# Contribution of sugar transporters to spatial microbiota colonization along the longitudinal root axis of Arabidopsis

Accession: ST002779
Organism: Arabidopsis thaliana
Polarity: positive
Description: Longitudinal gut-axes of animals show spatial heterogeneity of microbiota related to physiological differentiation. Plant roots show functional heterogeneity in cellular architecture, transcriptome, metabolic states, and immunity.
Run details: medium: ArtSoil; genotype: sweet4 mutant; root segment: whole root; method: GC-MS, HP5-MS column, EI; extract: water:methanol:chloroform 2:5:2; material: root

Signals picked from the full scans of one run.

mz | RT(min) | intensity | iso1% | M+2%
232.1 | 14.75 | 1.1e4 | - | -
292.1 | 14.75 | 1.1e4 | - | -
234.1 | 14.75 | 1.1e4 | - | -
244.1 | 14.75 | 1.1e4 | - | -
300.1 | 14.75 | 9.9e3 | 33 | -
278.1 | 14.75 | 8.9e3 | - | -
374.1 | 14.75 | 8.7e3 | 38 | -
269.1 | 14.75 | 8.0e3 | - | -
173.0 | 14.75 | 8.0e3 | - | -
376.2 | 14.75 | 7.9e3 | - | -
114.0 | 14.75 | 7.9e3 | - | -
172.1 | 14.75 | 7.6e3 | - | -
142.0 | 14.75 | 7.2e3 | - | -
275.1 | 14.75 | 7.1e3 | - | -
102.1 | 14.75 | 7.1e3 | - | -
343.1 | 14.75 | 6.5e3 | - | -
215.1 | 14.75 | 6.3e3 | - | -
293.1 | 14.75 | 6.1e3 | - | -
245.1 | 14.75 | 5.9e3 | - | -
276.1 | 14.75 | 5.7e3 | - | -
466.2 | 14.75 | 5.0e3 | 45 | 23
464.2 | 14.75 | 4.6e3 | 50 | -
390.1 | 14.75 | 3.4e3 | 36 | -
304.1 | 14.75 | 2.8e3 | - | -
66.9 | 14.75 | 2.8e3 | - | -
448.2 | 14.75 | 2.7e3 | - | -
192.0 | 14.75 | 6.9e3 | - | -
145.0 | 14.75 | 6.5e3 | - | -
333.1 | 14.75 | 5.2e3 | - | -
242.1 | 14.75 | 5.2e3 | - | -
302.1 | 14.75 | 4.3e3 | - | -
422.2 | 14.75 | 4.1e3 | - | -
358.1 | 14.75 | 3.5e3 | - | -
334.1 | 14.75 | 3.4e3 | - | -
144.0 | 14.75 | 2.8e3 | - | -
330.1 | 14.75 | 2.8e3 | - | -
268.1 | 14.76 | 4.0e3 | - | -
227.1 | 14.79 | 7.9e3 | - | -
258.1 | 14.79 | 4.5e3 | - | -
86.0 | 14.80 | 1.1e4 | - | -
115.0 | 14.80 | 6.8e3 | - | -
88.0 | 14.80 | 6.3e3 | - | -
114.0 | 14.80 | 5.0e3 | - | -
151.1 | 14.80 | 4.0e3 | - | -
100.0 | 14.80 | 2.0e4 | - | -
200.1 | 14.80 | 1.8e4 | - | -
228.1 | 14.80 | 1.6e4 | - | -
231.1 | 14.80 | 1.3e4 | - | -
434.3 | 14.80 | 1.1e4 | - | -
329.1 | 14.80 | 9.2e3 | - | -
146.1 | 14.80 | 9.1e3 | - | -
202.1 | 14.80 | 8.7e3 | - | -
244.1 | 14.80 | 7.3e3 | - | -
158.1 | 14.80 | 7.0e3 | - | -
214.1 | 14.80 | 6.7e3 | - | -
102.0 | 14.80 | 6.2e3 | - | -
330.1 | 14.80 | 6.1e3 | - | -
273.1 | 14.80 | 6.1e3 | - | -
435.3 | 14.80 | 6.0e3 | 47 | 18
186.0 | 14.80 | 5.0e3 | - | -
112.0 | 14.80 | 4.6e3 | - | -
419.2 | 14.80 | 3.8e3 | 43 | 24
272.1 | 14.80 | 3.4e3 | - | -
141.0 | 14.80 | 2.9e3 | - | -
213.1 | 14.80 | 2.9e3 | - | -
140.0 | 14.81 | 1.3e4 | - | -
172.0 | 14.81 | 8.0e3 | - | -
187.0 | 14.81 | 2.9e3 | - | -
304.1 | 14.81 | 2.8e3 | - | -
428.2 | 14.81 | 1.2e4 | - | -
403.2 | 14.81 | 8.4e3 | - | -
429.2 | 14.81 | 5.8e3 | - | -
243.1 | 14.81 | 5.6e3 | - | -
404.2 | 14.81 | 3.8e3 | - | -
518.3 | 14.81 | 1.9e4 | 50 | 28
503.2 | 14.81 | 4.1e3 | 42 | 26
430.2 | 14.81 | 3.7e3 | 44 | 26
357.1 | 14.81 | 3.2e3 | - | -
303.1 | 14.82 | 4.8e3 | - | -
155.1 | 14.82 | 1.9e4 | - | -
182.1 | 14.82 | 3.6e3 | - | -
257.1 | 14.82 | 3.4e3 | - | -
153.1 | 14.82 | 4.5e3 | - | -
238.1 | 14.82 | 3.6e3 | - | -
226.1 | 14.82 | 2.7e3 | - | -
356.2 | 14.82 | 4.8e3 | - | -
316.1 | 14.86 | 4.2e3 | - | -
242.0 | 14.86 | 6.9e3 | - | -
389.1 | 14.86 | 5.1e3 | 36 | 17
298.0 | 14.86 | 3.1e3 | - | -
299.2 | 14.88 | 1.1e4 | 29 | -
145.0 | 14.88 | 3.1e3 | - | -
162.1 | 14.89 | 2.8e3 | - | -
232.1 | 14.89 | 2.7e3 | - | -
210.1 | 14.90 | 1.1e4 | 22 | 16
293.1 | 14.90 | 4.8e3 | - | -
228.1 | 14.90 | 5.7e3 | - | -
324.1 | 14.90 | 3.4e3 | 32 | 17
119.0 | 14.90 | 3.1e3 | - | -
91.0 | 14.90 | 2.9e3 | - | -
